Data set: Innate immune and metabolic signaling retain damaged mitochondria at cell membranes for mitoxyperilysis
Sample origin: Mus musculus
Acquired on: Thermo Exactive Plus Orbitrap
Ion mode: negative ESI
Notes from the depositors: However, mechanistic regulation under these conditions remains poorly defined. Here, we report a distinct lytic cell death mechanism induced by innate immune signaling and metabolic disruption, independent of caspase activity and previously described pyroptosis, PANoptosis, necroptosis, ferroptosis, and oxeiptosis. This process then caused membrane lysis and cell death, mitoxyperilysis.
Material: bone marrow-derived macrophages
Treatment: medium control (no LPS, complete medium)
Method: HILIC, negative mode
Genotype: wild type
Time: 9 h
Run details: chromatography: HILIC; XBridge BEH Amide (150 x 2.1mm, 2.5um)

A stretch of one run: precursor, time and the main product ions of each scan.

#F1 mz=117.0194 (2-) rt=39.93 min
# peak_mz	Relative intensity
73.0292	1.00
117.0195	0.25
99.0088	0.10
59.0133	0.03

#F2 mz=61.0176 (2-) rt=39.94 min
# peak_mz	Relative intensity
61.0176	1.00
59.4881	0.01

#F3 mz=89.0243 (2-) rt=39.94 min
# peak_mz	Relative intensity
89.0243	1.00
59.0133	0.69
60.9926	0.46
90.8956	0.03
77.0064	0.03
95.8615	0.03
53.8586	0.03
98.1782	0.03
55.8660	0.02
51.7916	0.02

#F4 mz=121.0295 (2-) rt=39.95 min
# peak_mz	Relative intensity
121.0296	1.00
93.0346	0.08
91.6331	0.03
84.2051	0.02
102.0095	0.02
62.5872	0.02
106.1255	0.02
118.6563	0.02
64.7285	0.02
91.9390	0.02
86.7414	0.02
58.7009	0.02
67.9460	0.02
60.5453	0.02
52.2983	0.02
54.0790	0.02
51.2568	0.02

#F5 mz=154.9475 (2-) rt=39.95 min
# peak_mz	Relative intensity
154.9476	1.00
113.0608	0.06
172.9580	0.03
95.0501	0.03
59.0133	0.01
72.9928	0.01
113.0951	0.01
130.6145	0.01
151.2995	0.01
97.8383	0.01
136.9369	0.01
58.8691	0.01
92.0914	0.01
99.0453	0.01
113.6777	0.01
76.9697	0.01
87.7826	0.01
166.5159	0.01
96.7875	0.01
61.5455	0.01
52.2447	0.01
72.4406	0.01

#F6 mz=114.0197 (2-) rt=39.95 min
# peak_mz	Relative intensity
96.0091	1.00
114.0197	0.20
72.9927	0.18
52.0186	0.17
72.0087	0.07
134.4316	0.04
57.8225	0.04
64.3257	0.04
60.9199	0.04
121.9277	0.04
94.7351	0.04
70.0051	0.04
88.6447	0.04
96.1035	0.04
79.8493	0.04
67.6674	0.03
72.2810	0.03
57.3046	0.03

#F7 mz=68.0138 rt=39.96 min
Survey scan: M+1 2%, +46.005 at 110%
# peak_mz	Relative intensity
68.0138	1.00
50.0030	0.58
65.9981	0.04

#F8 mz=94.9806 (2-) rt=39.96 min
# peak_mz	Relative intensity
76.9697	1.00
94.9806	0.46

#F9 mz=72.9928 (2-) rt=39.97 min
# peak_mz	Relative intensity
72.9928	1.00
54.1777	0.01
62.6009	0.01
78.5919	0.01
79.4428	0.01
63.6830	0.01

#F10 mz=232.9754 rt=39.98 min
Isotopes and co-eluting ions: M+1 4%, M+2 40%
# peak_mz	Relative intensity
59.0133	1.00
214.9144	0.05
188.9858	0.04

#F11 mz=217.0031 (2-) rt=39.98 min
# peak_mz	Relative intensity
59.0133	1.00
174.9927	0.43
217.0032	0.08

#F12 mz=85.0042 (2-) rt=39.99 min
# peak_mz	Relative intensity
85.0042	1.00
57.9929	0.12
64.0985	0.02
53.3097	0.01
55.9089	0.01
51.0167	0.01
58.5020	0.01
56.7353	0.01
55.2529	0.01
51.9013	0.01
58.6866	0.01

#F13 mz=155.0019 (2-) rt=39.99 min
# peak_mz	Relative intensity
172.9582	1.00
59.0133	0.86
72.9928	0.37
164.7296	0.26
77.8085	0.26
69.0154	0.23
118.6328	0.22
70.9599	0.22
114.9623	0.22
87.9953	0.22
158.6685	0.21
66.0941	0.20
103.0560	0.20
121.7248	0.20
59.2976	0.19
96.0902	0.19
55.6522	0.18
78.2319	0.18

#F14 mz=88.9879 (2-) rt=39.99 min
# peak_mz	Relative intensity
59.0133	1.00
60.9926	0.62
88.9879	0.41
79.7125	0.05
99.4314	0.05
77.2018	0.05
69.1306	0.04
101.7010	0.04
74.1581	0.04
91.6066	0.04
95.4722	0.04
93.5750	0.04
50.3905	0.04

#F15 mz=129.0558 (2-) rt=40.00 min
# peak_mz	Relative intensity
129.0559	1.00
59.0133	0.69
57.0340	0.39
111.0454	0.32
85.0657	0.28
83.0500	0.10
85.0294	0.07
73.0289	0.05
118.5952	0.04
97.6892	0.04
138.5586	0.04
91.6342	0.04
92.5237	0.04
63.9622	0.04
80.7414	0.04
50.3591	0.04
70.5147	0.04
98.2184	0.04
66.5955	0.04
106.3525	0.04
55.9842	0.04
51.2126	0.04

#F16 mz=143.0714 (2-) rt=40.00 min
# peak_mz	Relative intensity
143.0715	1.00
59.0133	0.40
99.0816	0.34
83.0501	0.31
57.0340	0.23
125.0610	0.23
97.0660	0.23
73.0291	0.10
71.0499	0.05
99.0454	0.05
78.6349	0.05
116.9452	0.05
70.6396	0.05
56.4544	0.05
131.7293	0.04
62.5918	0.04
87.0087	0.04
137.5292	0.04
150.1471	0.04
74.5488	0.04
135.7841	0.04
132.6984	0.04

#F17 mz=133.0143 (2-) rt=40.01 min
# peak_mz	Relative intensity
115.0038	1.00
71.0135	0.41
133.0144	0.40
72.9927	0.09
89.0243	0.08
75.0084	0.02
76.9698	0.02

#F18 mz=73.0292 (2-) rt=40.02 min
# peak_mz	Relative intensity
73.0292	1.00
88.7588	0.01
75.1375	0.01
78.7997	0.01
82.7232	0.01
82.7546	0.01
57.2329	0.01
66.6393	0.01
51.9211	0.01
51.1880	0.01
51.6802	0.01

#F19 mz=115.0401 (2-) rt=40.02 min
# peak_mz	Relative intensity
71.0498	1.00
115.0402	0.48
59.0133	0.20
71.0135	0.18
97.0295	0.12
73.0404	0.04
73.0291	0.02

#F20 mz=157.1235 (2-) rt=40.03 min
# peak_mz	Relative intensity
157.1235	1.00
139.0766	0.11
97.0659	0.10
113.0974	0.09
59.0132	0.07
75.0084	0.06
113.0611	0.03
57.0339	0.02
111.0813	0.02
73.0291	0.02
135.7593	0.02
86.4172	0.02
112.2421	0.02
100.1057	0.01
61.3882	0.01
84.3433	0.01
62.7609	0.01
56.2300	0.01
60.2555	0.01
58.2069	0.01
69.9185	0.01
56.7144	0.01

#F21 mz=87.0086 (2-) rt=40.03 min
# peak_mz	Relative intensity
87.0086	1.00
75.9952	0.12
56.4583	0.11
83.6086	0.11
63.8471	0.10
51.5456	0.10
76.6205	0.10
66.0209	0.10

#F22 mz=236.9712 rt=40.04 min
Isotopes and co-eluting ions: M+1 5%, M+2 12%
# peak_mz	Relative intensity
59.0133	1.00
194.9818	0.14
133.9682	0.11
177.9583	0.03
176.9712	0.02

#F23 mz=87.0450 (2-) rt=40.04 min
# peak_mz	Relative intensity
87.0450	1.00
78.1431	0.04
76.1390	0.04
84.0640	0.04
61.6559	0.04
55.6470	0.04
53.4450	0.04
63.3201	0.04
50.7408	0.03
56.8250	0.03
55.1434	0.03
54.6916	0.03
55.0220	0.03
59.8317	0.03

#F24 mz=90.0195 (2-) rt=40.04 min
# peak_mz	Relative intensity
90.0197	1.00
60.2760	0.55
75.6516	0.49
80.6515	0.46
64.4075	0.45
75.5468	0.44
58.3043	0.42
53.3990	0.38
50.5099	0.36

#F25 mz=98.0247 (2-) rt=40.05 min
# peak_mz	Relative intensity
98.0248	1.00
75.5911	0.01
108.0548	0.01
61.4048	0.01
84.6112	0.01
113.0093	0.01
51.4381	0.01

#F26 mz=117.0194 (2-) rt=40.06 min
# peak_mz	Relative intensity
73.0292	1.00
117.0194	0.24
99.0088	0.09
59.0133	0.04

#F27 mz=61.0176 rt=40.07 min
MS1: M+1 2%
# peak_mz	Relative intensity
61.0176	1.00
60.9881	0.10
60.9926	0.05

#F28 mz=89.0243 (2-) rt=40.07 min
# peak_mz	Relative intensity
89.0243	1.00
59.0133	0.64
60.9926	0.45
67.0603	0.03
66.8616	0.03
73.2553	0.03
103.7629	0.03
69.5605	0.03
56.8600	0.03
55.4239	0.03

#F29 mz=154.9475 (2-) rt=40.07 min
# peak_mz	Relative intensity
154.9476	1.00
172.9582	0.06
111.0815	0.03
111.0451	0.02
95.0502	0.02
59.0132	0.01
113.0609	0.01
76.3186	0.01
78.8907	0.01
52.5450	0.01
66.2607	0.01
96.7782	0.01
128.5110	0.01
124.1113	0.01
73.2609	0.01
54.8939	0.01
101.2086	0.01
73.5206	0.01
74.1858	0.01
62.0612	0.01
79.1431	0.01
57.6912	0.01

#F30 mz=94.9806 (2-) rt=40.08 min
# peak_mz	Relative intensity
76.9697	1.00
94.9806	0.49

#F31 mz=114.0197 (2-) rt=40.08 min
# peak_mz	Relative intensity
96.0091	1.00
114.0198	0.38
72.9927	0.28
52.0186	0.20
72.0087	0.19
128.3648	0.04
58.6044	0.04
78.3726	0.04
56.9176	0.04
72.2371	0.03
74.1596	0.03
94.6970	0.03
97.7474	0.03
55.9964	0.03
62.3335	0.03

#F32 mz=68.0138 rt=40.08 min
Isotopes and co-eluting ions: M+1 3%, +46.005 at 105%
# peak_mz	Relative intensity
68.0138	1.00
50.0030	0.65
65.9980	0.03

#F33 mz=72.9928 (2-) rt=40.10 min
# peak_mz	Relative intensity
72.9928	1.00
64.7619	0.01
83.9803	0.01
59.1122	0.01

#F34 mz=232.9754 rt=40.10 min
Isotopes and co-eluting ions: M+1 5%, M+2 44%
# peak_mz	Relative intensity
59.0133	1.00
188.9859	0.05
214.9145	0.05

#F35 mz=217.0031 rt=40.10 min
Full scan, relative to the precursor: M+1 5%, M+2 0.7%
# peak_mz	Relative intensity
59.0133	1.00
174.9927	0.44
217.0032	0.07

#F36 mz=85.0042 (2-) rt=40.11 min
# peak_mz	Relative intensity
85.0042	1.00
57.9929	0.07
99.2975	0.01
96.5133	0.01
74.1066	0.01
82.8547	0.01
92.0933	0.01
59.2257	0.01
96.3116	0.01
61.3211	0.01
53.0333	0.01

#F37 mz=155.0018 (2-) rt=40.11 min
# peak_mz	Relative intensity
172.9580	1.00
59.0132	0.31
113.0611	0.30
72.9927	0.29
83.0501	0.22
80.9151	0.21
111.0814	0.20
78.9588	0.20
130.1712	0.18
112.5001	0.18
74.9990	0.18
111.0453	0.18
89.2529	0.18
51.6039	0.18
107.2692	0.16
109.4791	0.16
54.2484	0.16
102.4802	0.16
97.0237	0.15
101.3498	0.15
76.4982	0.15
66.1424	0.15

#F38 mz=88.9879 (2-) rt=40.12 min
# peak_mz	Relative intensity
59.0133	1.00
60.9926	0.70
88.9879	0.42
100.9167	0.04
91.6336	0.04
74.0815	0.04
98.6355	0.04
51.3148	0.04
86.1851	0.04
65.3329	0.04
78.5594	0.04
66.1233	0.04
83.9100	0.04
79.6618	0.03
72.5996	0.03
53.6271	0.03
74.0084	0.03
58.3027	0.03
64.3161	0.03
56.3789	0.03

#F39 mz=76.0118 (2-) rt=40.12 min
# peak_mz	Relative intensity
76.0118	1.00
73.9961	0.03
82.5729	0.02
51.7225	0.02
93.9636	0.02
91.4819	0.02
57.0308	0.02
67.2047	0.02

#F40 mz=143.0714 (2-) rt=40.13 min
# peak_mz	Relative intensity
143.0715	1.00
99.0815	0.37
125.0611	0.36
59.0133	0.35
83.0500	0.31
57.0340	0.24
73.0292	0.12
71.0498	0.06
85.0294	0.06
158.2353	0.05
99.0453	0.05
83.2674	0.05
51.8153	0.05
79.6039	0.05
97.0658	0.04
77.5797	0.04
73.2550	0.04
93.3482	0.04
73.9803	0.04
60.4182	0.04

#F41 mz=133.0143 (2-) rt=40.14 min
# peak_mz	Relative intensity
115.0038	1.00
71.0135	0.45
133.0144	0.40
72.9928	0.09
89.0243	0.09
59.0132	0.03
76.9698	0.02

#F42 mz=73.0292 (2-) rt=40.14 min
# peak_mz	Relative intensity
73.0292	1.00
88.7155	0.01
82.0287	0.01
86.8750	0.01
64.8825	0.01
77.2510	0.01
82.4367	0.01
67.3841	0.01
87.9559	0.01

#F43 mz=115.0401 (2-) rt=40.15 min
# peak_mz	Relative intensity
71.0499	1.00
115.0402	0.60
59.0133	0.20
97.0295	0.13
71.0135	0.10
73.0404	0.03
73.0290	0.03
120.1359	0.02
131.2564	0.02

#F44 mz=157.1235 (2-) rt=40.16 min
# peak_mz	Relative intensity
157.1235	1.00
97.0658	0.12
75.0085	0.10
113.0973	0.09
139.0765	0.08
59.0133	0.03
113.0609	0.02
105.3013	0.01
169.1377	0.01
110.4204	0.01
77.2071	0.01
89.2518	0.01
98.5152	0.01
80.5760	0.01
98.1229	0.01
88.0791	0.01
87.7735	0.01
137.3237	0.01
59.1814	0.01

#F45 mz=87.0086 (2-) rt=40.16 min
# peak_mz	Relative intensity
87.0087	1.00
92.4220	0.16
67.0428	0.15
78.0268	0.15
101.3933	0.15
74.5805	0.14
55.1845	0.13
61.9681	0.13
77.1573	0.13
53.6361	0.12

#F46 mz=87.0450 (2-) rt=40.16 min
# peak_mz	Relative intensity
87.0451	1.00
91.6330	0.07
101.3084	0.04
53.3417	0.03
79.9838	0.03
88.5499	0.03
53.1525	0.03
69.5725	0.03
82.0199	0.03
50.6176	0.03

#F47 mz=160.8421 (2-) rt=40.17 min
# peak_mz	Relative intensity
160.8422	1.00
131.6144	0.02
117.4195	0.02
127.8331	0.01
143.3010	0.01
86.6823	0.01
92.7580	0.01
97.7072	0.01
100.3507	0.01
50.9447	0.01
89.7793	0.01
79.4928	0.01
69.8420	0.01
67.1818	0.01
88.7185	0.01
50.5750	0.01
50.2030	0.01
54.3203	0.01

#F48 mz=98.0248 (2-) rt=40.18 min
# peak_mz	Relative intensity
98.0248	1.00
89.8021	0.01
80.6948	0.01
100.6554	0.01
55.0320	0.01
110.0856	0.01
95.5172	0.01
68.1886	0.01
63.1196	0.01

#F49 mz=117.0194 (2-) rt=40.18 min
# peak_mz	Relative intensity
73.0292	1.00
117.0195	0.24
99.0088	0.09
59.0133	0.03

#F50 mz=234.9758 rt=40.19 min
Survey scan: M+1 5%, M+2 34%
# peak_mz	Relative intensity
59.0133	1.00
131.9728	0.09
175.9627	0.08

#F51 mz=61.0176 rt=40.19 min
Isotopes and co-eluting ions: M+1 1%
# peak_mz	Relative intensity
61.0176	1.00
60.9881	0.09
60.9926	0.04

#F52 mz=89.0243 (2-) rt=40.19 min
# peak_mz	Relative intensity
89.0243	1.00
59.0133	0.66
60.9926	0.39
56.7400	0.03
79.9378	0.03
98.1948	0.03
50.3871	0.03
79.8500	0.03
74.3769	0.03
69.8377	0.03
68.8972	0.02
83.6420	0.02
79.1137	0.02
58.4185	0.02
73.9231	0.02
78.5753	0.02

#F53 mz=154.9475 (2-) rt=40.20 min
# peak_mz	Relative intensity
154.9475	1.00
172.9580	0.02
113.0603	0.01
78.9587	0.01
124.3866	0.01
158.4043	0.01
94.9154	0.01
132.4783	0.01
78.5622	0.01
82.9649	0.01
84.0450	0.01
66.8776	0.01
58.2052	0.01
91.3108	0.01
101.1185	0.01
53.4108	0.01
59.0132	0.01
50.5712	0.01
69.8939	0.01
64.3855	0.01
51.7236	0.01
51.2495	0.01

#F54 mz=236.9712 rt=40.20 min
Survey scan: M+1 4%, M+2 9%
# peak_mz	Relative intensity
59.0133	1.00
194.9818	0.13
133.9682	0.09
177.9582	0.08
176.9713	0.02

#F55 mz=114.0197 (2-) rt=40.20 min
# peak_mz	Relative intensity
96.0091	1.00
114.0195	0.42
72.9927	0.22
72.0087	0.08
109.7197	0.04
111.2488	0.04
107.6808	0.04
68.5479	0.04
124.4509	0.04
64.0413	0.03
54.4678	0.03

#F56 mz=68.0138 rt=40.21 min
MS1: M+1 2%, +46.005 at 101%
# peak_mz	Relative intensity
68.0138	1.00
50.0030	0.56
65.9981	0.01

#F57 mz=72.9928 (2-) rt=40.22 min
# peak_mz	Relative intensity
72.9928	1.00
86.9853	0.01
58.5462	0.01
70.4783	0.01
81.1640	0.01
62.6200	0.01
62.5762	0.01
55.6140	0.01

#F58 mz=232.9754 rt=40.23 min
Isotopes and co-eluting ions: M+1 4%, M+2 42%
# peak_mz	Relative intensity
59.0133	1.00
188.9857	0.06
214.9142	0.05
75.0085	0.02

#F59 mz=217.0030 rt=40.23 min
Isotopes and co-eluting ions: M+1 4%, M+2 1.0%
# peak_mz	Relative intensity
59.0133	1.00
174.9927	0.40
217.0032	0.06

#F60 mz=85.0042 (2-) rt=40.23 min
# peak_mz	Relative intensity
85.0042	1.00
57.9929	0.09
66.5356	0.02
68.0013	0.02
86.7475	0.01
78.6669	0.01
57.5973	0.01
82.0239	0.01
52.6389	0.01
72.4657	0.01
88.2551	0.01
92.7023	0.01

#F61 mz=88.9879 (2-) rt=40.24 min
# peak_mz	Relative intensity
59.0133	1.00
60.9926	0.61
88.9880	0.26
91.6320	0.07
104.2877	0.05
82.9728	0.04
80.3520	0.04
59.5108	0.04
74.1073	0.04
63.0394	0.04
53.6521	0.03

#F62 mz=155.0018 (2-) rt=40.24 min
# peak_mz	Relative intensity
59.0132	1.00
172.9580	0.85
113.0607	0.44
111.0814	0.32
72.9927	0.30
83.0499	0.24
114.1252	0.24
172.5357	0.23
170.8041	0.20
98.4795	0.19
92.5172	0.19
171.1079	0.18
107.3181	0.18
111.8035	0.17
68.3264	0.16
58.7311	0.16
84.8158	0.16
63.0375	0.15
67.3704	0.14

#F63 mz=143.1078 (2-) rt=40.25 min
# peak_mz	Relative intensity
143.1079	1.00
59.0132	0.20
99.0815	0.17
125.0610	0.13
83.0501	0.12
57.0340	0.09
97.0659	0.04
99.0452	0.04
71.0500	0.04
73.0291	0.03
161.4525	0.02
90.4156	0.02
134.7306	0.02
161.8683	0.02
111.1129	0.02
105.0527	0.02
56.0824	0.02
136.1681	0.02
68.9619	0.02
80.8635	0.02
81.1320	0.02
77.3889	0.02
